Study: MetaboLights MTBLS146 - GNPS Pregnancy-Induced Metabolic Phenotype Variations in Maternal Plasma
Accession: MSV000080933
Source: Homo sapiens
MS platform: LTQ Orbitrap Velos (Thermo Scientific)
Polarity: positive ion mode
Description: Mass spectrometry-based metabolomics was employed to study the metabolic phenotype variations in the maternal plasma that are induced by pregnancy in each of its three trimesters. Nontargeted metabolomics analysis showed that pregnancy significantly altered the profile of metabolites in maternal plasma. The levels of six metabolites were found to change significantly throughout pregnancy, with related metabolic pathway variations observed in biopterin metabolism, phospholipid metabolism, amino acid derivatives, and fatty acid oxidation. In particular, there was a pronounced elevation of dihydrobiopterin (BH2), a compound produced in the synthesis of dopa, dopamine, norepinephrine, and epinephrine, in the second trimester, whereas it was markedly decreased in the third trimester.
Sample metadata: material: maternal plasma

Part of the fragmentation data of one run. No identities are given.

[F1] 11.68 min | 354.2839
m/z	abundance
103.083	100
175.096	88
337.287	22
336.386	3
163.180	2
119.089	2
322.113	2

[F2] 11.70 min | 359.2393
m/z	abundance
299.075	100
341.337	43
327.316	33
185.171	13
303.161	10
313.293	9
339.322	8
315.261	8
316.210	6
285.122	5
331.290	4
145.143	3
323.344	3
297.300	3
259.176	3
231.293	3
261.123	3
309.300	3

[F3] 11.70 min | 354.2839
m/z	abundance
103.109	100
175.086	81
337.274	20
163.124	2
119.071	2
322.229	1
335.324	1

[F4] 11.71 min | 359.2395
m/z	abundance
299.150	100
341.404	43
327.311	30
185.106	28
313.197	15
285.208	11
316.857	7
167.148	7
328.784	5
302.341	4
331.379	4
300.241	4
329.693	3
323.383	3
247.139	3
357.355	3
223.188	3
215.246	3

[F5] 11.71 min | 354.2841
m/z	abundance
103.101	100
175.105	86
337.328	20
322.258	2
119.149	2
335.341	2
163.134	1

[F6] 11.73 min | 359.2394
m/z	abundance
299.093	100
341.335	29
327.266	26
185.137	22
285.012	8
313.274	7
315.235	7
316.380	6
303.221	6
329.225	5
247.164	5
263.246	5
331.204	4
300.227	4
314.328	3
312.667	3
339.193	3
237.228	2
345.219	2
269.116	2
303.909	2
223.151	2
301.295	2
289.271	2
275.229	2
201.156	2

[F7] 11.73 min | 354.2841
m/z	abundance
103.098	100
175.096	83
337.172	26
335.322	2
119.133	1
322.305	1
267.152	1

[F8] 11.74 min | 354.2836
m/z	abundance
103.105	100
175.074	82
337.282	20
267.123	1
119.097	1
335.295	1
322.222	1

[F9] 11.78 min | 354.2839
m/z	abundance
103.090	100
175.089	87
337.298	19
163.155	2
119.153	1
322.198	1
309.323	1
335.283	1

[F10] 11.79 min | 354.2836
m/z	abundance
103.117	100
175.102	85
337.339	21
309.320	2
267.087	1
119.159	1
335.341	1
322.383	1
163.192	1

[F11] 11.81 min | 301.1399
m/z	abundance
245.121	100
283.316	40
269.060	24
255.217	21
257.217	14
241.231	11
272.278	10
171.062	9
265.242	7
256.263	7
270.242	6
161.149	6
227.214	6
259.297	5
273.250	5
189.156	5
147.076	4
201.253	4
271.156	4
240.170	4
243.243	4
244.278	4
217.086	4
285.274	4
225.084	4
239.289	3
203.207	3
173.146	3
163.144	3
199.182	3
231.121	3
242.237	3
213.039	3
175.189	3
135.119	3
286.251	3

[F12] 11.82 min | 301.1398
m/z	abundance
245.149	100
283.297	46
269.107	28
255.256	23
257.173	15
171.117	11
241.232	11
256.175	10
258.213	9
189.081	8
282.321	7
270.108	6
273.317	6
244.230	5
285.085	5
161.083	4
201.058	4
271.257	4
265.258	4
243.159	4
173.176	4
239.249	3
268.298	3
217.176	3
228.748	3
203.203	3
209.262	3
225.225	3
212.225	3
219.027	3
191.155	3
185.208	3
227.283	2
104.145	2
159.149	2
284.240	2

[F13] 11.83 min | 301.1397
m/z	abundance
245.118	100
283.237	57
269.118	33
255.246	29
257.170	19
256.233	15
273.288	14
272.251	13
171.006	13
241.286	9
286.293	9
265.161	9
201.095	8
271.202	8
217.255	6
285.153	6
161.074	6
244.270	6
258.144	6
270.274	5
189.125	5
282.227	5
213.203	5
215.193	4
203.181	4
212.168	4
268.104	3
133.167	3
171.820	3
225.199	3
226.168	3
199.249	3
191.215	3
185.230	3
260.057	3
227.172	3

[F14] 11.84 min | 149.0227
m/z	abundance
116.998	100
121.060	76
118.943	26
107.121	17
93.062	13
85.082	7
131.060	7
122.163	6
133.162	5
132.158	5
103.064	4
135.120	4
73.007	1

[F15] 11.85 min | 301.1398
m/z	abundance
245.186	100
283.292	41
269.191	28
255.280	17
257.213	16
256.242	15
272.248	11
258.298	11
273.239	9
265.289	8
170.993	8
271.230	7
217.181	7
243.192	6
285.222	5
175.017	4
189.167	4
187.093	4
161.164	4
163.212	4
270.277	3
242.257	3
247.093	3
223.158	3
215.172	3
145.112	3
201.079	3
225.060	3
159.188	3
239.203	3
287.281	2
279.793	2
177.133	2
132.055	2
231.147	2
240.121	2

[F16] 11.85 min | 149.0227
m/z	abundance
117.064	100
121.089	76
118.989	25
131.133	9
85.026	4
145.028	4
135.076	4
130.141	2
133.075	1

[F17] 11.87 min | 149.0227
m/z	abundance
116.967	100
121.032	79
118.972	23
107.099	15
93.046	10
131.154	7
105.003	5
120.097	4
81.003	4
84.981	4
133.058	3
135.047	3
122.034	3
128.986	2
132.060	2
130.102	2
79.087	2
103.130	1
145.030	1
114.110	1
106.080	1

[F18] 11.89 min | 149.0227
m/z	abundance
121.085	100
116.979	94
118.967	22
131.122	9
122.075	6
81.110	4
105.094	4
142.144	3
132.165	3
130.013	2
133.127	2
135.015	2
144.982	2

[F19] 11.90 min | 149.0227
m/z	abundance
117.006	100
121.100	73
119.036	20
85.027	3
119.882	3
128.958	2
79.086	2
133.074	2
144.903	2
121.994	2
132.132	2
130.080	2

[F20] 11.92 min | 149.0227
m/z	abundance
117.023	100
121.108	97
119.017	38
131.118	10
105.060	5
85.035	4
129.035	4
145.127	3
140.016	3
106.124	2
101.085	1

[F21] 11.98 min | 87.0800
m/z	abundance
55.025	100
57.032	10
59.047	2
53.083	2

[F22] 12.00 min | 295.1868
m/z	abundance
232.903	100
183.053	75
277.268	65
263.204	23
265.162	13
264.230	9
267.222	8
238.268	7
252.202	7
251.080	6
249.219	6
218.888	5
280.205	4
235.212	4
279.286	4
211.181	4
254.321	3
253.227	3
237.207	3
203.034	3
171.094	3
262.086	3
241.213	3
239.181	2
135.167	2
217.109	2
281.148	2
121.156	2
200.149	2
223.143	2
231.920	2
197.159	2
233.997	2
245.223	2
165.143	2
268.112	2

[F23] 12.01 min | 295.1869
m/z	abundance
183.050	100
232.878	86
277.259	49
263.280	22
265.111	19
251.168	7
264.135	7
262.206	6
250.276	6
233.933	6
239.280	5
279.296	4
223.028	4
238.276	4
210.980	3
252.102	3
286.795	3
219.001	3
165.172	3
181.210	2
240.252	2
280.276	2
207.055	2
276.261	2
266.206	2
224.267	2
225.288	2
179.039	2
135.175	2
234.969	2
197.063	2
193.074	2
268.278	1
155.107	1
282.793	1
220.937	1

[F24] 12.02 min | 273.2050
m/z	abundance
161.107	100
143.060	77
241.216	18
129.092	7
111.056	3
255.267	3
228.188	3
230.249	2
215.176	2
227.141	2
245.215	2
231.229	1
243.177	1
229.146	1

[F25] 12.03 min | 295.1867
m/z	abundance
183.065	100
232.911	92
277.285	42
265.156	17
262.791	12
250.845	9
259.299	6
252.296	6
267.249	6
253.250	6
225.147	5
235.165	5
249.130	4
240.140	4
264.306	4
218.995	3
281.295	3
237.101	3
280.318	2
286.775	2
293.031	2
157.111	2
241.204	2
179.195	2
202.900	2
171.129	2
173.153	2
223.181	1
161.012	1
217.004	1
265.909	1
234.021	1
151.124	1
258.056	1
236.149	1
159.160	1

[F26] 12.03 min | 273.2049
m/z	abundance
161.068	100
143.084	67
241.157	16
129.135	6
111.045	3
229.215	2
255.218	2
230.205	2
215.105	1
227.160	1
228.109	1
245.263	1
240.106	1

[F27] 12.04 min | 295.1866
m/z	abundance
232.916	100
183.042	92
263.304	22
265.192	12
259.160	10
233.982	8
219.077	6
266.290	6
223.158	6
252.250	5
239.193	4
199.218	4
253.308	4
279.211	3
255.199	3
171.071	2
254.292	2
157.082	2
237.233	2
185.175	2
191.231	2
195.164	2
286.847	2
165.191	2
203.100	2
204.141	2
201.197	1
235.037	1
161.112	1
145.152	1

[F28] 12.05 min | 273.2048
m/z	abundance
161.064	100
143.056	74
241.126	19
129.127	9
111.074	4
215.215	2
228.267	2
230.257	2
227.194	2
255.188	1
229.185	1
231.242	1

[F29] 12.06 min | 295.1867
m/z	abundance
232.904	100
183.090	84
277.265	43
265.091	10
251.177	8
280.293	7
262.706	7
218.995	6
223.140	5
267.201	4
252.228	4
240.168	3
211.254	3
238.274	3
165.174	3
253.216	3
209.237	3
221.208	3
286.753	3
237.099	2
278.280	2
250.255	2
234.023	2
266.097	2
234.962	2
245.179	2
224.250	2
175.157	2
169.132	2
249.224	2
203.009	2
281.044	2
197.194	1
236.103	1
256.093	1
171.180	1

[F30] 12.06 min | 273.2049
m/z	abundance
161.076	100
143.065	71
241.154	17
129.084	5
111.059	5
228.252	3
243.096	3
255.271	2
231.268	2
229.278	2
215.227	2
227.200	2
230.224	1
217.182	1

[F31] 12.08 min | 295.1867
m/z	abundance
232.954	100
183.067	80
263.246	15
250.917	14
265.157	11
280.231	7
264.268	7
211.173	5
219.001	4
223.007	4
249.225	4
234.062	3
279.297	3
202.934	3
252.183	3
235.169	3
217.178	2
241.294	2
266.160	2
109.068	2
185.121	2
262.329	2
195.087	2
199.257	1
165.104	1
253.274	1
163.165	1
224.819	1
131.143	1
149.157	1
189.114	1

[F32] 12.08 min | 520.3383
m/z	abundance
502.433	100
503.085	62
185.123	2
258.222	2
443.380	1

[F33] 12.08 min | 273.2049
m/z	abundance
161.096	100
143.100	70
241.179	16
129.135	6
111.108	3
243.140	3
229.186	2
226.948	2
228.184	2
230.254	2
215.211	2
240.195	1
216.237	1
231.257	1
162.154	1
245.204	1

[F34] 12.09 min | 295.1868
m/z	abundance
232.927	100
183.103	84
277.237	36
263.316	20
265.133	15
251.025	10
262.330	7
266.177	6
165.208	5
233.872	5
259.133	5
225.139	4
280.339	4
238.267	4
223.148	4
218.970	3
179.146	3
202.789	3
279.251	3
264.276	3
286.813	2
249.206	2
137.114	2
245.153	2
253.269	2
240.129	2
227.207	1
221.246	1
207.216	1
254.227	1
278.287	1
193.092	1
235.132	1
181.125	1

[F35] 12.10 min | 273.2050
m/z	abundance
161.073	100
143.072	74
241.191	20
129.074	6
111.147	3
245.128	3
228.189	3
230.111	3
215.261	2
240.212	2
243.201	2
229.091	2
227.235	2
231.142	2
263.812	2
259.047	1
242.200	1
217.242	1

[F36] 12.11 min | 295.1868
m/z	abundance
232.875	100
183.035	86
277.254	41
263.283	15
252.311	14
265.155	13
250.998	9
233.904	7
264.276	6
218.889	6
249.169	5
279.258	5
267.221	5
235.068	4
280.057	4
266.235	4
278.328	4
239.222	4
135.173	3
179.176	3
237.198	3
258.709	2
199.186	2
211.152	2
281.146	2
221.150	2
157.144	2
209.225	2
276.235	2
169.124	2
161.171	2
253.272	2
185.047	2
217.155	2
137.143	2
224.154	2

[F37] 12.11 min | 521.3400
m/z	abundance
502.554	100
503.362	64
504.240	5
258.259	2
443.435	2

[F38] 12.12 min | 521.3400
m/z	abundance
502.653	100
503.504	51
185.191	3
258.250	2
443.414	1
504.453	1

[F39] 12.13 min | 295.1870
m/z	abundance
232.911	100
183.074	79
277.278	32
250.867	13
265.210	12
233.847	6
252.105	6
267.265	4
258.889	4
223.032	4
202.863	4
280.337	4
253.220	4
211.161	4
266.242	4
238.202	3
237.179	3
249.260	2
219.007	2
178.894	2
236.149	2
197.209	2
286.780	2
239.220	2
254.243	2
281.122	2
173.128	2
285.962	2
179.784	1
185.178	1
177.140	1
200.077	1
231.194	1
123.115	1
193.218	1
169.199	1

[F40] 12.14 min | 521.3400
m/z	abundance
502.559	100
503.371	67
185.190	4
504.224	3
258.243	2
443.390	1
